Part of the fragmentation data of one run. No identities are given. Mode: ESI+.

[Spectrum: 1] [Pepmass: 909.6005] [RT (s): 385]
mz	abundance
182.1176	62
295.2025	100
296.2067	23
394.2697	78
395.2724	17
477.3085	96
478.3079	33
495.3180	42
496.3241	14
576.3746	85
577.3792	27
594.3848	24
665.4248	69
666.4292	38

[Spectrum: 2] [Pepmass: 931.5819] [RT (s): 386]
mz	abundance
931.5829	100

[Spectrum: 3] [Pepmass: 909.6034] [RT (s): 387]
mz	abundance
182.1174	60
295.2012	100
296.2068	19
311.2363	19
394.2726	73
477.3078	88
478.3103	24
495.3174	41
576.3742	98
577.3802	33
594.3842	32
665.4232	86
666.4286	32
778.5048	17

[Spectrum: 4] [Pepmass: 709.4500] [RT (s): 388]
mz	abundance
72.0821	6
157.1343	9
171.1118	7
183.1124	14
185.1269	7
254.1526	5
295.1649	100
296.1644	11
366.2415	8
394.2349	93
395.2376	26
465.2702	45
466.2706	11
578.3557	6

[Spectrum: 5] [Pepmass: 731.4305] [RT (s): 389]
mz	abundance
324.1944	1
505.2669	3
572.3402	3
618.3436	18
619.3446	7
731.4313	100

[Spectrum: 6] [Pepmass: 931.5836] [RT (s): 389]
mz	abundance
931.5844	100

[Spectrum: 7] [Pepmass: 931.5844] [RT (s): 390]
mz	abundance
86.0977	3
155.0798	4
223.1017	2
297.2162	3
302.1512	2
325.2111	13
326.2120	4
377.1824	17
378.1847	6
438.2980	12
439.2999	7
552.3923	3
818.5031	3
931.5828	100

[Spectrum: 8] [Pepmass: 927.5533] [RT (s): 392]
mz	abundance
325.2165	34
377.1822	100
438.2978	46
477.3059	19
576.3788	20
665.4163	17
818.4943	18

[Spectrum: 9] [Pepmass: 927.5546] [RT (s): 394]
mz	abundance
86.0977	15
155.0827	19
223.1059	12
302.1519	11
325.2117	71
326.2173	14
377.1820	100
378.1896	19
379.1912	5
438.2969	65
439.3010	13
490.2655	12
551.3810	18
552.3853	14

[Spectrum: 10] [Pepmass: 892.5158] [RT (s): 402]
mz	abundance
295.1982	4
576.3794	3
745.4466	8
746.4490	4
747.4503	3
892.5121	100

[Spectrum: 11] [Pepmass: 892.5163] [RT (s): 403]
mz	abundance
320.1577	1
438.2980	1
745.4443	10
746.4487	4
892.5148	100

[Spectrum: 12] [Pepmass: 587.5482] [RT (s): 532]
mz	abundance
587.4109	61
587.5513	100

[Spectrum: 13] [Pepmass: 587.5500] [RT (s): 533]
mz	abundance
558.0126	6
587.5523	100

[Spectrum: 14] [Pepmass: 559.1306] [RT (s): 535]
mz	abundance
223.0636	5
559.1321	100

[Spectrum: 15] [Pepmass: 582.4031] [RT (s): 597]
mz	abundance
184.8888	4
558.0043	4
582.4042	100

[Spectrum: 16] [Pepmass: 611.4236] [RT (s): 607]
mz	abundance
184.8906	5
611.4238	100

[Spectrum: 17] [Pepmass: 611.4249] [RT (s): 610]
mz	abundance
90.1486	4
611.4238	100

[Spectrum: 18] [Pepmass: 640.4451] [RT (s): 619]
mz	abundance
184.8875	5
283.2678	5
640.4455	100

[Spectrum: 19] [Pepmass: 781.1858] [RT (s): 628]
mz	abundance
781.1865	100

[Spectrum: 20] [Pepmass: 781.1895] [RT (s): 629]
mz	abundance
295.8964	4
781.1891	100

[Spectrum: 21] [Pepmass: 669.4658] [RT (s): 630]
mz	abundance
87.9776	6
216.0011	7
284.8182	8
311.2962	5
669.4660	100

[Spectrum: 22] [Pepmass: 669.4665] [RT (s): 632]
mz	abundance
284.8154	4
312.2992	5
669.4661	100

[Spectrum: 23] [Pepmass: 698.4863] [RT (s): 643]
mz	abundance
190.9009	6
311.2923	5
698.4863	100

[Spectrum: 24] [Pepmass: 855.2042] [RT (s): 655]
mz	abundance
295.8884	5
855.2054	100

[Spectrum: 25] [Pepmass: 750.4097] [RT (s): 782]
mz	abundance
87.9780	5
158.9614	4
216.0025	4
317.8771	8
318.8807	4
368.9487	4
709.3801	100
710.3867	46
711.3792	51
712.3829	20

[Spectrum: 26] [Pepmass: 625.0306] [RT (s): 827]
mz	abundance
393.9701	3
475.9934	2
477.9890	4
540.0059	11
558.0154	4
622.0290	100
623.0315	17

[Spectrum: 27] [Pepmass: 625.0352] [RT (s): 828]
mz	abundance
393.9706	2
455.9880	2
475.9934	3
477.9897	4
540.0063	11
558.0168	4
622.0286	100
623.0317	18

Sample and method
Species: Coffea arabica
Mass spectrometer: maXis
Study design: Coffee products (ground, whole-bean and brewed) were profiled by untargeted LC-MS/MS as part of a food metabolomics class project. The design compares solid coffee extracts with brewed liquid coffee extracts across commercial products.
Sample: latitude and longitude as deposited: 32.87 N, 117.23 W; coffee form: ground; material: brewed liquid coffee; extract: ethanol-water (9:1); method: C18 reverse phase UHPLC, maXis Impact HD, ESI positive
Data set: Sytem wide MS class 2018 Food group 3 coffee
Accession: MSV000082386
